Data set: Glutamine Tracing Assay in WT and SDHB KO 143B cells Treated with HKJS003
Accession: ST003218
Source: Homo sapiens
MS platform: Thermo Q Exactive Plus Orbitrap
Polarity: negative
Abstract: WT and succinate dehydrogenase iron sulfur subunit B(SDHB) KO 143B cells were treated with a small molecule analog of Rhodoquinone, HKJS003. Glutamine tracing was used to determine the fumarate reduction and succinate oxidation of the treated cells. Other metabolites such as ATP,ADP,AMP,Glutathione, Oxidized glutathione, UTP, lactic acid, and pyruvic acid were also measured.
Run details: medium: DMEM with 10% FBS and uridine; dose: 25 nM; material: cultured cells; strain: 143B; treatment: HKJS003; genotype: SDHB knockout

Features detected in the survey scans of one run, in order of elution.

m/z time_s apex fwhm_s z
200.094 720 2.4e5 15 -
183.067 720 2.4e5 15 -
213.089 720 2.2e5 46 -
108.056 720 2.2e5 23 -
156.056 720 2.1e5 10 -
188.057 720 2.1e5 17 -
196.062 720 2.0e5 29 -
174.078 720 2.0e5 17 -
225.089 720 2.0e5 19 -
161.082 720 2.0e5 17 -
89.013 720 1.9e5 15 -
119.060 720 1.8e5 26 -
212.094 720 1.8e5 54 -
158.071 720 1.8e5 19 -
204.089 720 1.7e5 16 -
76.003 720 1.7e5 15 -
164.082 720 1.7e5 23 -
158.035 720 1.7e5 20 -
203.093 720 1.7e5 52 -
162.078 720 1.6e5 17 -
199.062 720 1.6e5 45 -
143.035 720 1.6e5 13 -
232.084 720 1.6e5 8 -
155.035 720 1.5e5 12 -
241.084 720 1.5e5 15 -
172.051 720 1.4e5 15 -
169.051 720 1.4e5 15 -
226.073 720 1.4e5 14 -
185.046 720 1.4e5 16 -
230.105 720 1.4e5 19 -
237.089 720 1.3e5 9 -
240.089 720 1.3e5 3 -
162.030 720 1.3e5 23 -
229.084 720 1.3e5 12 -
199.073 720 1.3e5 45 -
211.073 720 1.3e5 45 -
217.073 720 1.3e5 12 -
176.057 720 1.3e5 16 -
182.046 720 1.2e5 13 -
148.062 720 1.2e5 16 -
242.105 720 1.2e5 10 -
190.062 720 1.2e5 16 -
239.105 720 1.2e5 10 -
243.100 720 1.2e5 23 -
115.029 720 1.2e5 15 -
218.068 720 1.1e5 15 -
212.057 720 1.0e5 16 -
230.068 720 1.0e5 13 -
188.094 720 9.8e4 19 -
267.100 720 9.8e4 15 -
170.046 720 9.7e4 20 -
97.003 720 9.7e4 42 -
219.088 720 9.6e4 16 -
182.056 720 9.5e4 10 -
215.093 720 9.4e4 54 -
123.030 720 9.3e4 25 -
223.073 720 9.3e4 7 -
117.045 720 9.2e4 22 -
224.094 720 8.9e4 16 -
189.041 720 8.9e4 35 -
246.100 720 8.8e4 9 -
253.084 720 8.3e4 16 -
269.116 720 8.2e4 15 -
108.032 720 8.2e4 28 -
227.105 720 8.1e4 20 -
192.077 720 8.0e4 16 -
251.105 720 7.9e4 13 -
178.073 720 7.9e4 10 -
146.046 720 7.8e4 10 -
109.003 720 7.7e4 16 -
163.050 720 7.7e4 10 -
215.068 720 7.6e4 17 -
187.073 720 7.6e4 9 -
206.068 720 7.5e4 7 -
92.032 720 7.5e4 17 -
168.041 720 7.5e4 25 -
119.035 720 7.5e4 44 -
252.100 720 7.4e4 12 -
197.083 720 7.3e4 20 -
135.038 720 7.3e4 13 -
201.089 720 7.3e4 51 -
112.003 720 7.2e4 10 -
144.019 720 7.0e4 12 -
164.065 720 6.9e4 25 -
164.057 720 6.8e4 9 -
113.060 720 6.8e4 67 -
142.050 720 6.7e4 136 -
231.089 720 6.5e4 16 -
129.029 720 6.5e4 22 -
134.054 720 6.4e4 6 -
221.068 720 6.4e4 7 -
93.045 720 6.3e4 12 -
167.045 720 6.3e4 17 -
259.095 720 6.1e4 10 -
282.111 720 6.1e4 20 -
234.100 720 5.8e4 22 -
266.116 720 5.7e4 7 -
92.013 720 5.7e4 6 -
229.073 720 5.6e4 4 -
278.116 720 5.5e4 4 -
176.065 720 5.5e4 9 -
257.079 720 5.4e4 4 -
227.094 720 5.4e4 4 -
199.097 720 5.4e4 41 -
254.105 720 5.3e4 13 -
281.116 720 5.3e4 7 -
222.078 720 5.2e4 12 -
268.096 720 4.9e4 7 -
72.992 720 4.8e4 6 -
250.085 720 4.8e4 6 -
256.096 720 4.8e4 4 -
143.045 720 4.8e4 7 -
190.081 720 4.7e4 6 -
280.096 720 4.7e4 4 -
224.916 721 6.6e4 64 -
213.149 722 5.2e4 12 -
350.861 723 9.1e4 39 -
196.928 726 6.8e4 61 -
176.935 726 5.3e4 25 -
228.932 726 5.1e4 26 -
136.961 728 7.6e4 70 -
164.115 728 7.4e4 206 -
274.881 728 7.3e4 42 -
116.042 728 5.5e4 25 -
176.941 729 5.1e4 19 -
196.910 732 7.4e4 223 -
161.913 732 6.2e4 51 -
98.966 732 5.6e4 46 -
485.200 732 5.5e4 17 1
273.884 734 1.6e5 49 1
117.020 734 1.5e5 6 -
219.088 734 6.9e4 7 -
108.032 734 5.8e4 19 -
155.070 734 5.7e4 30 -
156.894 736 5.2e4 16 -
118.008 738 5.1e4 17 -
99.044 738 4.7e4 9 -
80.010 739 6.1e4 25 -
230.076 741 5.3e4 12 -
200.173 741 5.2e4 42 -
313.186 742 1.1e5 12 1
146.965 742 9.3e4 23 -
115.920 742 8.4e4 48 -
118.932 742 6.2e4 72 -
287.039 742 5.8e4 16 -
113.060 742 5.3e4 9 -
156.894 742 5.1e4 6 -
119.035 742 5.0e4 6 -
319.064 744 6.8e4 12 -
147.055 744 6.3e4 9 -
84.027 744 5.5e4 12 -
159.893 744 5.2e4 16 -
100.932 744 5.2e4 7 -
144.019 744 5.1e4 12 -
137.071 744 4.8e4 14 -
117.020 745 2.0e5 6 -
265.057 745 1.8e5 19 1
115.014 745 1.5e5 27 -
185.090 745 1.3e5 22 -
170.996 745 7.0e4 81 -
146.046 745 5.7e4 10 -
206.068 745 5.6e4 10 -
106.036 745 5.4e4 10 -
178.073 745 5.2e4 12 -
115.021 747 9.0e4 19 -
140.071 747 4.8e4 36 -
117.020 748 1.6e5 6 -
112.003 748 6.4e4 26 -
197.083 748 5.6e4 14 -
221.068 748 5.0e4 32 -
131.043 748 5.0e4 12 -
192.077 748 4.8e4 12 -
462.005 748 6.7e4 14 1
110.024 749 3.4e5 16 -
329.094 749 3.1e5 10 1
326.076 749 3.0e5 10 -
330.089 749 1.8e5 10 -
324.077 749 1.7e5 10 -
216.051 749 1.5e5 14 -
327.087 749 1.4e5 10 -
328.090 749 1.1e5 10 -
440.022 749 8.2e4 12 1
306.066 749 7.3e4 10 -
312.079 749 6.7e4 9 -
153.091 749 6.7e4 49 -
308.066 750 1.2e5 10 -
245.068 750 7.0e4 9 -
445.942 750 5.9e4 12 -
419.988 751 3.4e5 9 1
307.069 751 2.1e5 9 -
364.027 751 8.7e4 13 1
328.082 751 8.3e4 7 -
309.076 751 5.9e4 10 -
284.042 751 5.5e4 9 -
169.123 751 5.5e4 27 -
310.079 751 5.1e4 9 -
305.063 751 4.8e4 12 -
311.083 751 1.2e5 10 -
323.073 751 1.0e5 10 -
447.943 751 9.4e4 10 1
